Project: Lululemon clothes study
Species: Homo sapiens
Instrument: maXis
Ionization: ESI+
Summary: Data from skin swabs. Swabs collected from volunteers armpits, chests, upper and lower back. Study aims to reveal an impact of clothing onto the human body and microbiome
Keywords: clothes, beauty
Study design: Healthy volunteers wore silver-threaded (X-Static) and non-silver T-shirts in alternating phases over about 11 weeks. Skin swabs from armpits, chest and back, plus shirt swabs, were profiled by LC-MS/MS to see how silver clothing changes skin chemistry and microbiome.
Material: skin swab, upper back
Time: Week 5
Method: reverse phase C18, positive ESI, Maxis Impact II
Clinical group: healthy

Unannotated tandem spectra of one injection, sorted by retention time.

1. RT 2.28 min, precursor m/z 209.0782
over 33%: 209.0775. 8 to 33%: 203.0568	194.0650	194.0385	193.0771	179.0277	178.0697	165.0942	135.0768	133.1005. up to 8%: 181.0880	149.0606.

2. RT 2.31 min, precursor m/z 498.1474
over 33%: 498.1486	185.0793. 8 to 33%: 480.2217	453.1395	408.1112	357.0963	329.0608	317.0836	315.0980	306.0784	281.1395	281.1011	252.1338	241.1428	227.0905	210.0718	209.0830	197.0784	185.0082	170.9955	153.0518	97.0370.

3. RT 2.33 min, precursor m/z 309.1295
over 33%: 309.1326. 8 to 33%: 307.1492	293.1079	292.1920	292.1647	289.0855	284.0523	276.0607	267.0526	263.1422	257.1710	249.1102	241.9925	219.0345	201.1205	184.0291	176.0717	170.0542	155.0548	148.0631	139.0308	125.0536.

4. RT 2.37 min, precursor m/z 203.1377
over 33%: 203.1376	159.9736. 8 to 33%: 184.9733	167.9572	155.0351	140.0118	139.0379	124.1112	114.1282	105.0673	87.0540.

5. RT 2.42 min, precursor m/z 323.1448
over 33%: 323.1486. 8 to 33%: 321.1219	319.1301	316.1240	307.1943	307.1513	305.1697	300.9954	265.0708	263.0935	261.1332	260.9402	259.0328	257.0845	250.0919	225.0712	220.1006	196.1078	173.1270	164.1232	140.0799	139.0495.

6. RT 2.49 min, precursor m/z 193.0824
over 33%: 193.0852	152.0784. 8 to 33%: 183.0737	180.0762	176.9818	173.0745	171.0474	170.9875	158.9698	149.0653	120.0819.

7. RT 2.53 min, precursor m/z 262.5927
over 33%: 251.0831	227.0702	177.0093	98.9749. 8 to 33%: 253.0768	247.1340	242.1780	227.0352	217.1224	206.0692	203.0310	189.0826	187.1089	179.0529	176.0609	175.0793	164.0517	163.0711	163.0355	152.0464	97.0291	93.0705.

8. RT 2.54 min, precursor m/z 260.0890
over 33%: 251.0831	227.0832	225.1129	179.1101	111.0450. 8 to 33%: 260.0914	243.1180	229.1285	225.1427	223.1286	223.0678	219.1000	199.1059	197.0626	191.0043	183.0979	179.0621	179.0435	176.0556	156.0531	144.0915	120.0972.

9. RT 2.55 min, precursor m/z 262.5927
over 33%: 251.0890	229.1136	225.1280	209.0627	177.0109	160.0540	158.9925	151.1051. 8 to 33%: 260.0883	252.0705	242.0853	228.0538	227.0684	222.0935	190.0891	181.0558	157.1023	128.0262	123.1147	113.0581	111.0430	98.9757.

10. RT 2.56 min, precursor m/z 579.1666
over 33%: 579.1633	351.1377. 8 to 33%: 532.5928	521.2514	516.2756	505.3117	479.5150	426.1338	363.1163	337.0994	335.1870	335.0776	334.1232	324.1446	321.1220	298.0624	283.1510	277.1501	268.1633	265.1390	243.0902	231.0408.

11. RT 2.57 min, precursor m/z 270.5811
over 33%: 250.0778	249.0318	202.0704. 8 to 33%: 268.0948	260.1141	251.1828	251.0910	244.1066	225.0652	225.0354	223.0620	209.0976	200.0880	193.0583	175.0452	161.1366	155.1018	137.0312	133.1280	125.0157	115.0426	107.0496.

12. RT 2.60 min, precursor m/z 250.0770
over 33%: 250.0785. 8 to 33%: 233.1160	219.0028	208.1020	206.0587	201.0086	193.0630	191.1145	187.0399	176.0372	172.1353	158.9950	158.1173	140.9841	133.0636	115.0413	107.0499	98.9750	97.0645	87.0483	85.0293	75.0445.

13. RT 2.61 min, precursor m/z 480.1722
over 33%: 477.1541	463.2110	423.1666	411.1678	389.1140	360.1244	319.9560	307.1454	295.0992	273.0312	271.1077	265.0643	249.0945	240.1340	222.0697	191.1008	187.1052	183.0980	167.0703	139.0753	137.0599	94.0394.

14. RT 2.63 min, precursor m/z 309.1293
over 33%: 309.1301. 8 to 33%: 307.1571	299.0880	298.0798	293.0947	291.0866	285.0970	251.1388	247.1279	244.1379	233.0918	231.0591	229.0776	223.0889	205.0111	199.0668	197.1747	165.0610	149.0923	117.0937	99.0444	91.8928.

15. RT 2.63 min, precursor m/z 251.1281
over 33%: 251.1252. 8 to 33%: 236.0565	235.1730	235.1120	235.0875	235.0387	234.9523	234.1450	233.1238	232.1229	223.0681	214.1177	205.0425	204.1253	195.9100	193.0633	191.1026	176.1034	175.0953	147.0615	117.0894	95.0794.

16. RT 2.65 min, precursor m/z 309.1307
over 33%: 309.1325. 8 to 33%: 307.1535	297.1046	287.1523	278.0963	277.1175	274.1452	257.0787	251.1644	251.1265	235.0665	229.0448	225.1135	220.1010	212.0917	207.1240	179.9859	169.9531	125.0961	124.1202	121.0619	107.0877.

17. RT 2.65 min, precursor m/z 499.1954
over 33%: 499.1985	460.2508	283.1552	137.0585. 8 to 33%: 497.1546	497.0915	443.1103	392.1165	371.1211	323.1467	301.0686	285.1747	281.1400	272.2558	271.0974	249.0605	229.0357	225.0627	222.0197	210.0866	137.0212	83.0487.

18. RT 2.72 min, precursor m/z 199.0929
over 33%: 199.0902. 8 to 33%: 197.0265	187.0591	183.1009	181.0880	177.9768	157.9697	140.0376	137.0606	135.1068	135.0791	116.0058.

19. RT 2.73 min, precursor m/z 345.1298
over 33%: 225.0924	211.0745. 8 to 33%: 328.1259	309.1143	291.1026	235.0783	232.0804	232.0561	228.0983	227.1856	226.0900	220.0859	213.1558	213.1477	203.0937	188.0982	185.1763	183.0335	181.0479	178.0777	105.0264	86.0959.

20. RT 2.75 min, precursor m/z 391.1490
over 33%: 320.1019	266.0805	249.1106	220.1052	219.1010	175.0796	167.0710. 8 to 33%: 380.6508	376.2806	353.1284	329.1226	329.0756	293.2074	275.1284	267.0852	260.0855	249.1483	213.0148	198.1268	187.0626	139.0449	109.0273.

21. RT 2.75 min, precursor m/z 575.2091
over 33%: 575.2086. 8 to 33%: 553.1946	505.1311	483.1594	476.2244	471.2094	438.6524	438.1854	404.0599	368.1814	363.2154	360.1892	297.0288	287.0545	249.1106	237.0612	219.1108	181.0855	178.1257. up to 8%: 221.1687	219.9443	219.0166.

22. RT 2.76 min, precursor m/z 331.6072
over 33%: 320.0967	237.0275	181.0494	149.0583. 8 to 33%: 313.1289	308.0539	301.1375	299.0951	299.0590	297.1420	276.9151	276.0310	253.0868	249.1452	233.0767	211.0690	203.0655	185.0572	182.0892	167.0757	155.0673	122.0697.

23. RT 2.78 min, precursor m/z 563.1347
over 33%: 563.1403	337.1002. 8 to 33%: 561.6337	548.2868	547.2800	533.7056	478.1292	414.1535	365.0946	363.1808	335.1360	307.1516	295.1779	277.0871	240.1433	239.0890	220.0297	201.0102	183.0523	181.0478	151.0390	139.1129.

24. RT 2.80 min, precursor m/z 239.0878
over 33%: 239.0910	221.1078	192.1014	120.0819. 8 to 33%: 230.0610	222.0400	220.1035	216.0568	205.1507	203.1077	201.0920	197.0571	193.1035	169.0660	167.0909	163.0661	155.1067	149.0922	136.0714	125.0936	123.0815	121.1164.

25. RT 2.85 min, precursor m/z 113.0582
over 33%: 113.0587. 8 to 33%: 113.1008.

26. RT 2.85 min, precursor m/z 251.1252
over 33%: 251.1279. 8 to 33%: 249.1138	238.0926	234.9505	233.1196	233.0767	225.1671	223.0623	221.0799	209.9392	207.1296	200.9737	198.9349	187.1082	173.1325	159.0756	107.0381. up to 8%: 243.8643.

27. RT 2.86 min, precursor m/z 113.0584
over 33%: 113.0589. 8 to 33%: 113.0265	112.9781.

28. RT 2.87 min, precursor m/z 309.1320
over 33%: 309.1314. 8 to 33%: 307.1518	299.0816	291.1346	285.9656	281.1201	273.0878	264.1644	249.1203	241.0844	237.0278	235.0971	227.0299	195.0972	183.0688	181.0537	181.0214	168.1381	167.1042	167.0681	139.0376	91.0473.

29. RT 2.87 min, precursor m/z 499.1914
over 33%: 499.1953	432.1331	406.1406	375.0960	345.0968	297.1732	283.1519	241.1062	199.0587	181.0475. 8 to 33%: 463.1435	461.1699	376.1304	273.1108	263.7405	255.1155	239.1388	236.9971	225.1165	217.1517	167.0964	91.0530.

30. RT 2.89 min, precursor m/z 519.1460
over 33%: 519.1505. 8 to 33%: 517.6310	517.1475	513.1597	510.1326	508.1016	490.2690	461.2302	438.2821	424.1231	365.0858	297.0190	290.0926	278.1398	263.1428	237.0586	220.0392	214.0949	213.0414	183.0717	180.1010	166.0531.

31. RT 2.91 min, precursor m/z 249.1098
over 33%: 249.1118. 8 to 33%: 247.1344	236.0811	233.1589	231.1061	222.1145	204.0786	202.0622	195.0943	189.0939	187.0840	184.0724	170.0713	161.0661	160.0819	158.0700	153.0676	151.0392	120.0516	96.0412. up to 8%: 229.9950	137.0048.

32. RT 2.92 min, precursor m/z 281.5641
over 33%: 181.0476. 8 to 33%: 279.0468	271.0641	265.1393	251.0917	249.0541	249.0007	217.0536	213.1835	209.1091	207.1067	190.0811	189.1104	183.0930	173.0094	167.0448	166.0964	165.0509	163.0613	154.0844	125.0938	123.0420.

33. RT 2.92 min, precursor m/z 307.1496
over 33%: 307.1500. 8 to 33%: 289.1354	287.1008	283.0229	277.0577	267.1895	265.1458	265.0712	263.1197	261.1091	257.1009	250.1144	247.1438	246.1086	237.0293	229.0386	223.0861	191.1203	181.0500	169.9634	123.0795	110.9802.

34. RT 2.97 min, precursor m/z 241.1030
over 33%: 241.1042. 8 to 33%: 239.2092	225.1191	223.0978	221.1123	205.0874	203.0597	201.0837	183.0766	182.1455	165.0891	157.0824	155.0573	141.0883	137.0933	133.0982	128.0443	118.0525	95.0506	93.0687	92.0188. up to 8%: 121.0639.

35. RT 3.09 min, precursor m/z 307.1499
over 33%: 307.1501. 8 to 33%: 305.2565	305.1765	305.1368	299.1428	292.1098	291.0875	275.0669	265.0383	263.1048	263.0780	228.0416	215.0802	189.0771	189.0169	173.1348	169.0717	168.9546	165.0506	149.0970	109.1019	85.0292.

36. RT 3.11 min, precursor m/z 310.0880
over 33%: 308.1495	303.1205	293.1356	291.1490	291.0714	275.0289	263.0776	229.1045	229.0834	229.0351	227.0443	223.0946	223.0560	217.0796	211.1204	209.0424	203.1276	183.1032	170.9537	167.0726	139.0517	109.0624.

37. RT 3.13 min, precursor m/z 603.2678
over 33%: 415.1647	263.0780. 8 to 33%: 433.1744	416.1665	245.0678	227.0599. up to 8%: 504.6582	444.1328	434.1840	419.1618	417.1613	414.7767	360.0942	307.1548	283.1163	281.0925	267.7981	266.1191	265.9989	264.0818	246.0702	209.0472.

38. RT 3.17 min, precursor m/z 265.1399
over 33%: 265.1421. 8 to 33%: 248.1027	244.1100	231.8743	231.1350	222.9820	221.0799	209.1256	209.0831	205.0840	201.1121	191.1029	190.0783	173.1089	173.0801	151.0367	123.0795	115.0918	115.0021. up to 8%: 242.0763	167.0834	97.0646.

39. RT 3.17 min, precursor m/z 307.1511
over 33%: 307.1498. 8 to 33%: 291.2091	291.1310	289.1770	276.1270	214.0916	195.0665	192.9777	185.0410	183.0849	165.1020	163.0740	151.0416	149.0973	123.0441	85.0404. up to 8%: 290.1158	276.0541	234.9930	224.1433	211.0285	193.1022.

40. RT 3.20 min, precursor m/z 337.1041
over 33%: 337.1048	335.1887	335.1461	279.1552	153.0555. 8 to 33%: 331.1458	321.1300	301.0926	300.1953	283.0836	277.1476	265.0716	259.1104	247.1786	244.0077	235.0239	191.1096	179.0815	167.0605	137.0563	120.0802	107.0898.

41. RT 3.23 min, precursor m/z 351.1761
over 33%: 351.1791	289.0734	267.0801	153.1391. 8 to 33%: 335.1802	333.1489	291.0835	259.0845	258.0789	252.9412	249.1076	247.0593	226.1574	217.0830	204.1027	183.0984	181.0464	176.9980	173.0985	127.0750	107.0526	99.0465.

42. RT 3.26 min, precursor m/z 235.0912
over 33%: 235.0903	223.0831	222.0462	219.1033	217.1093	217.0858	217.0095	207.0292	201.0753	155.0697	151.0073	139.0778. 8 to 33%: 233.0767	207.0550.

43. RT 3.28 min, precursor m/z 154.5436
over 33%: 105.0317. 8 to 33%: 152.9715	152.0468	145.0172	119.0002	112.9886	97.0352.

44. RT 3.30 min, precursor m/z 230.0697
over 33%: 230.0693	184.1705	150.0637	106.0360	105.0344. 8 to 33%: 225.0674	225.0091	221.0773	215.0226	212.1016	211.1301	207.0547	197.0141	180.0074	171.0949	169.0846	149.0553. up to 8%: 198.1663.

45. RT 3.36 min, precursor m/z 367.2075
over 33%: 367.2096. 8 to 33%: 365.1606	350.2005	349.1972	330.1500	309.1663	308.1558	299.1901	297.0876	263.1653	252.1222	251.1282	209.1238	181.0529	107.0857. up to 8%: 365.2016	351.2507	348.1046	233.1151	207.1041	170.1246	113.0904.

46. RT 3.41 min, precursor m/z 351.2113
over 33%: 351.2155. 8 to 33%: 349.1973	349.1639	333.2029	331.2971	314.2007	310.0561	305.0862	299.2084	295.1369	278.9932	278.0659	251.0692	250.0888	247.0858	243.0126	237.0579	235.0962	223.0234	155.0398	151.0953	133.0981.

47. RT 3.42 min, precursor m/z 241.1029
over 33%: 241.1061. 8 to 33%: 230.1155	229.0172	224.0983	223.0383	222.1232	222.1024	205.1279	191.1476	180.9379	180.0737	143.1036	132.0685	104.0612.

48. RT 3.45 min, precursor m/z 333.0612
over 33%: 331.2107	331.1201	323.1205	315.1304	301.0997	291.1549	287.1320	280.1391	279.1367	269.1365	257.1074	243.1683	213.0440	211.0691	197.0464	177.0536	169.1362	168.0889	163.9781	163.1148	149.0536	105.0306.

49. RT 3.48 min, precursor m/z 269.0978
over 33%: 269.1000. 8 to 33%: 267.1183	262.1262	257.1046	253.0271	251.1111	251.0890	251.0669	250.1526	239.1144	222.1061	219.0213	197.1138	183.0744	177.0963	176.0378	169.0692	165.0589	157.0804	129.0540	105.0695	97.0256.

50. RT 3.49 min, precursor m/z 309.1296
over 33%: 309.1302	307.1912. 8 to 33%: 297.0226	292.1552	291.1927	269.1467	264.9226	263.1687	257.1716	253.0493	240.1626	227.0302	221.0300	207.0698	203.1482	182.1272	161.0613	155.0651	141.0887	121.0270	119.0828	107.0826.

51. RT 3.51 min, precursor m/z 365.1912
over 33%: 365.1904	363.1816	349.2028. 8 to 33%: 363.1470	357.1382	348.1833	343.7366	295.1237	283.1738	265.1297	250.1018	245.1068	242.1229	215.0719	206.0420	203.0571	184.1022	169.0689	152.0395	151.0735	133.0685	85.0386.

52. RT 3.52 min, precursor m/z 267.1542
over 33%: 267.1578. 8 to 33%: 258.2038	250.0546	249.1485	249.1004	229.0658	221.0889	217.0331	209.1495	203.0542	201.0077	191.1039	181.0749	175.0639	169.0844	158.9978	151.1078	149.1654	141.0908	123.0442	107.0814	95.0504.

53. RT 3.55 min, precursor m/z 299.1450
over 33%: 299.1482. 8 to 33%: 288.1994	284.1299	264.1288	258.2015	255.0424	247.0939	239.1542	237.0799	227.1260	223.1339	216.1804	209.1150	203.0981	193.1217	178.9828	171.0661	160.0846	159.1185	137.1028	101.0625	99.0485.

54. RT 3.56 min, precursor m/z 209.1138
over 33%: 209.1128	191.1535	133.1015. 8 to 33%: 194.0750	192.1433	191.0517	191.0221	181.0830	173.1300	172.9310	165.1124	163.1454	149.0536	137.1005	137.0306	133.1237	109.0754	107.0856	107.0053	105.0327	97.0627.

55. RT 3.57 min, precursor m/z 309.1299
over 33%: 309.1324	265.0972	137.0948. 8 to 33%: 307.2031	307.0868	293.0849	291.1550	288.1115	286.0814	274.1387	242.0672	233.0983	230.1009	229.0734	221.1097	217.0274	211.0692	210.0838	159.0810	155.1082	125.0961	111.1157.

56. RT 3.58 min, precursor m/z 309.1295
over 33%: 309.1278	245.0452. 8 to 33%: 291.1989	291.1686	291.1245	286.0707	273.1504	270.1143	265.1039	246.0464	231.1564	227.0690	206.0964	183.0797	163.1123	158.0401	147.1149	139.0052	119.0849	111.1171	109.0981	101.0665.

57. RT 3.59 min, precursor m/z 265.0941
over 33%: 255.0901	249.1612	249.1361	249.0669	247.1566	247.0845	243.1312	229.0804	228.1355	224.9463	221.1512	219.0859	218.9975	201.0841	199.0644	183.1336	181.0134	171.1183	165.0229	137.0982	123.0244. 8 to 33%: 205.1227.

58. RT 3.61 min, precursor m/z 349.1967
over 33%: 349.1985. 8 to 33%: 306.1555	305.0939	249.0952	223.0953	105.0633. up to 8%: 333.2400	332.1834	331.1203	317.1169	308.1416	263.1393	245.0696	207.1527	205.0171	201.0417	190.1224	165.0510	137.0935	135.1233	123.0288	107.0485.

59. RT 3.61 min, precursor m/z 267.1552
over 33%: 267.1588. 8 to 33%: 265.1914	264.8802	258.1207	253.0364	249.1486	249.0733	246.0744	231.1365	230.1583	225.2152	218.0995	209.1179	197.0828	193.0360	191.0765	190.0977	189.1297	173.0986	149.0974	147.0424	108.0854.

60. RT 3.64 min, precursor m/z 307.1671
over 33%: 305.2358	305.1662	289.1868	286.0618	271.1490	251.1512	247.1371	247.0745	240.1186	217.0591	204.9995	202.0788	180.1031	167.0960	163.0153	151.0390	135.1207	125.0579	115.1152	107.0462	105.0671	103.0580.

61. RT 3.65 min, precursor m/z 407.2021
over 33%: 407.2025	405.6822	369.1100	251.1241	108.0458. 8 to 33%: 405.1922	391.1685	390.1974	339.1398	291.1559	263.0999	251.1638	233.1280	231.0952	221.0795	217.1354	181.0584	178.0563	170.8365	167.0686	153.0919	109.0645.

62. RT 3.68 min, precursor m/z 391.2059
over 33%: 391.2109	373.1820. 8 to 33%: 375.2533	349.1105	348.2032	333.0502	316.1842	266.0607	263.1452	258.1617	258.1009	249.0223	228.0568	227.1404	212.0913	204.0882	193.0853	184.0506	163.0712	137.0629	126.0979	125.0980.

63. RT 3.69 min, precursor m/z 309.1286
over 33%: 309.1304. 8 to 33%: 305.1071	287.1483	278.0825	275.1479	273.1892	271.8939	269.9926	269.0968	258.0081	250.9146	244.1813	241.0700	238.0831	236.0772	211.0687	189.0690	181.0799	157.0723	143.1036	123.0396	109.1083.
